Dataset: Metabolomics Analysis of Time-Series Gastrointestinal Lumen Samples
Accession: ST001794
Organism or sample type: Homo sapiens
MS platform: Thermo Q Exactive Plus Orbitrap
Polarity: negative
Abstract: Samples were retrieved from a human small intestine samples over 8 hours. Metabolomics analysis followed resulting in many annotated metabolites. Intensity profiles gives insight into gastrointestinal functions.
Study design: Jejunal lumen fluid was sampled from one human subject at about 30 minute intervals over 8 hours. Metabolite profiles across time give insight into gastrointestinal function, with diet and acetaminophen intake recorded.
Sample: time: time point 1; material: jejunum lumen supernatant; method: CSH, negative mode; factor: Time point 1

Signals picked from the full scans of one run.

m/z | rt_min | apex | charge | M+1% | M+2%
215.0029 | 0.57 | 1.5e5 | - | - | -
134.8635 | 0.57 | 1.3e5 | - | - | -
157.1216 | 0.58 | 4.2e5 | - | - | -
275.1638 | 0.58 | 1.7e5 | - | - | -
315.1953 | 0.59 | 1.5e5 | - | - | -
139.0053 | 0.59 | 2.2e5 | - | - | -
359.1823 | 0.59 | 1.6e5 | - | - | -
246.9798 | 0.59 | 9.1e4 | - | - | -
212.0512 | 0.60 | 1.7e5 | - | - | -
474.8517 | 0.60 | 9.5e4 | - | - | -
439.1109 | 0.61 | 4.0e5 | - | - | -
135.0341 | 0.61 | 1.9e5 | - | - | -
309.1517 | 0.61 | 1.3e5 | - | - | -
239.0582 | 0.62 | 3.7e5 | - | - | -
223.0267 | 0.62 | 2.7e5 | - | - | -
379.1541 | 0.62 | 2.6e5 | - | - | -
471.1158 | 0.63 | 2.6e5 | - | - | -
116.9268 | 0.63 | 2.4e5 | - | - | -
355.1105 | 0.63 | 1.8e5 | - | - | -
276.9413 | 0.63 | 9.0e4 | - | - | -
214.0647 | 0.64 | 1.5e5 | - | - | -
212.0453 | 0.65 | 1.1e5 | - | - | -
329.2107 | 0.65 | 1.0e5 | - | - | -
212.1057 | 0.65 | 6.4e4 | - | - | -
212.0212 | 0.65 | 4.3e5 | - | - | -
124.9666 | 0.65 | 2.7e5 | - | - | -
116.9327 | 0.66 | 2.5e5 | - | - | -
260.9155 | 0.66 | 9.7e4 | - | - | -
171.1373 | 0.67 | 2.7e5 | - | - | -
207.1375 | 0.67 | 1.4e5 | - | - | -
382.9129 | 0.67 | 8.1e4 | - | - | -
358.9443 | 0.68 | 1.4e5 | - | - | -
143.9765 | 0.68 | 9.2e4 | - | - | -
312.8965 | 0.68 | 7.7e4 | - | - | -
139.0053 | 0.69 | 2.1e5 | - | - | -
271.2267 | 0.69 | 1.1e5 | - | - | -
323.1671 | 0.71 | 1.5e5 | - | - | -
238.8689 | 0.71 | 1.2e5 | - | - | -
237.8699 | 0.71 | 1.1e5 | - | - | -
201.0240 | 0.71 | 1.0e5 | - | - | -
